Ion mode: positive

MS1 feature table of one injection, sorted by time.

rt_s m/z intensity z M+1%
138 230.138 4.1e3 - -
138 543.807 3.3e3 - -
138 715.376 2.9e3 2 57
138 561.818 2.7e3 - -
139 375.188 3.9e3 - -
139 524.960 3.3e3 3 75
139 394.223 3.3e3 2 33
140 434.570 8.8e3 3 67
140 229.152 5.8e3 - -
140 348.175 4.5e3 - -
140 417.903 3.0e3 3 105
140 447.990 3.0e3 2 52
140 229.155 6.1e3 - -
140 373.000 4.7e3 - -
140 341.011 3.2e3 - -
140 159.092 2.1e4 - -
140 132.080 1.8e4 1 11
140 117.057 1.7e4 - -
140 188.318 1.6e4 - -
140 115.054 1.6e4 - -
140 289.049 1.5e4 1 15
140 142.065 1.1e4 - -
140 227.078 1.1e4 - -
140 498.265 1.0e4 - -
140 130.065 9.9e3 1 15
140 442.993 8.6e3 2 50
140 145.084 6.8e3 - -
140 306.039 6.5e3 - -
140 505.652 5.6e3 - -
140 160.076 5.0e3 - -
140 505.854 3.7e3 - -
140 829.094 3.5e3 3 107
140 500.934 3.4e3 3 64
140 329.194 3.1e3 - -
141 622.073 1.9e4 2 91
141 498.065 1.4e4 - -
141 497.861 1.0e4 - -
141 622.828 9.5e3 - -
141 443.245 7.2e3 - -
141 631.817 5.5e3 2 46
141 590.990 4.5e3 - -
141 631.562 4.3e3 2 105
141 505.454 4.1e3 - -
141 659.339 3.3e3 - -
141 720.396 2.9e3 - -
141 452.731 2.9e3 - -
141 416.250 8.2e3 2 43
141 279.092 6.8e3 1 18
141 414.909 5.0e3 3 86
141 452.481 3.2e3 - -
141 590.313 1.9e4 - -
141 590.063 1.2e4 2 81
141 472.249 5.1e3 - -
141 654.342 3.8e3 - -
141 654.087 3.8e3 2 89
141 523.676 3.7e3 - -
142 529.278 9.7e3 - -
142 708.109 9.2e3 2 120
142 640.085 9.2e3 - -
142 567.088 9.0e3 - -
142 566.690 8.3e3 - -
142 639.835 6.8e3 2 94
142 472.450 6.6e3 - -
142 422.144 5.3e3 2 38
142 567.290 5.2e3 - -
142 512.071 4.9e3 - -
142 574.479 4.9e3 - -
142 705.029 4.6e3 3 130
142 547.631 4.4e3 3 97
142 590.811 4.4e3 - -
142 594.811 4.3e3 2 51
142 472.651 4.3e3 - -
142 512.473 4.3e3 - -
142 613.994 3.3e3 3 109
142 538.765 3.3e3 - -
142 574.278 3.2e3 1 37
142 401.248 3.2e3 - -
142 805.337 3.0e3 - -
142 599.794 2.8e3 - -
142 717.591 2.7e3 - -
142 410.978 2.7e3 - -
142 708.357 1.3e4 - -
142 566.889 1.1e4 - -
142 529.026 8.5e3 2 66
142 512.272 6.3e3 - -
142 708.859 5.7e3 - -
142 460.751 4.8e3 2 68
142 574.679 4.5e3 - -
142 461.003 4.4e3 - -
142 472.255 4.3e3 - -
142 717.844 3.3e3 2 88
142 599.803 3.1e3 - -
142 538.515 3.0e3 2 63
142 640.592 3.0e3 - -
142 405.601 8.7e3 2 39
142 258.087 8.3e3 3 38
142 367.655 7.8e3 2 36
142 543.315 5.4e3 - -
142 242.088 4.7e3 - -
142 397.614 4.3e3 2 45
142 605.260 3.7e3 - -
142 640.585 2.8e3 - -
143 378.641 8.2e3 2 48
143 577.260 7.3e3 1 29
143 379.635 4.7e3 2 36
143 410.225 4.3e3 - -
143 484.741 4.1e3 2 63
143 475.504 1.1e4 - -
143 475.254 1.0e4 2 59
143 633.332 7.7e3 3 93
143 658.837 4.4e3 - -
143 484.747 3.6e3 - -
143 114.091 3.3e3 - -
143 239.969 5.0e3 - -
143 400.970 4.6e3 - -
143 484.992 3.6e3 - -
143 532.778 3.3e3 - -
143 682.368 2.9e3 - -
143 534.287 5.3e3 3 101
143 509.607 4.6e3 - -
143 218.974 4.0e3 - -
143 401.224 3.3e3 - -
143 481.280 3.3e3 - -
143 89.506 2.9e3 - -
144 257.975 4.9e3 - -
144 443.236 4.4e3 - -
144 448.250 1.2e4 - -
144 459.242 1.1e4 2 41
144 456.234 8.5e3 2 51
144 304.493 7.6e3 3 47
144 873.515 5.8e3 1 38
144 561.539 4.1e3 - -
144 443.486 4.1e3 - -
144 467.228 4.0e3 - -
144 590.981 3.8e3 - -
144 310.201 3.7e3 3 69
144 493.013 3.3e3 2 52
144 493.265 3.1e3 - -
144 412.557 3.0e3 2 37
144 561.283 4.5e3 2 70
144 257.979 4.4e3 - -
144 564.791 2.8e3 2 63
145 590.053 6.0e3 - -
145 261.143 2.0e4 - -
145 442.564 7.5e3 - -
145 329.694 5.5e3 2 40
145 239.966 5.0e3 - -
145 236.070 3.8e3 - -
145 339.162 7.4e3 - -
145 420.708 5.4e3 - -
145 442.892 5.2e3 - -
145 362.187 3.8e3 - -
145 676.083 3.4e3 2 115
146 378.631 1.0e4 2 32
146 718.305 9.1e3 - -
146 420.456 5.7e3 2 49
146 560.271 5.5e3 3 80
146 676.338 5.4e3 2 45
146 820.922 3.9e3 2 92
146 326.173 7.2e3 2 42
146 558.289 4.7e3 2 35
146 293.701 4.0e3 2 32
146 558.538 3.4e3 - -
146 283.175 1.7e4 - -
146 533.863 5.7e3 - -
146 667.080 4.7e3 - -
146 534.066 4.0e3 - -
146 590.640 3.5e3 - -
146 300.202 2.9e3 - -
146 321.132 2.8e3 - -
147 662.334 6.8e3 3 92
147 667.335 3.8e3 - -
147 504.937 1.8e4 3 83
147 571.301 1.1e4 3 80
147 155.154 8.8e3 1 11
147 686.322 7.3e3 1 37
147 362.634 4.9e3 - -
147 118.122 4.5e3 - -
147 517.588 3.1e3 3 82
147 388.443 3.1e3 2 34
147 756.898 3.0e3 2 96
147 316.211 9.3e3 - -
147 361.676 4.1e3 - -
147 438.218 2.9e3 - -
148 622.313 4.6e3 2 79
148 403.892 3.7e3 - -
148 255.945 1.3e4 - -
148 437.729 4.7e3 - -
148 434.874 3.8e3 3 57
149 491.754 6.8e3 2 53
149 548.618 5.7e3 - -
149 469.777 4.4e3 2 65
149 461.248 4.2e3 3 80
149 236.073 3.8e3 - -
149 139.018 7.8e3 - -
149 301.120 6.9e3 1 14
149 458.584 6.3e3 3 63
149 333.878 6.9e3 3 54
149 424.895 5.8e3 3 88
149 500.313 3.5e3 - -
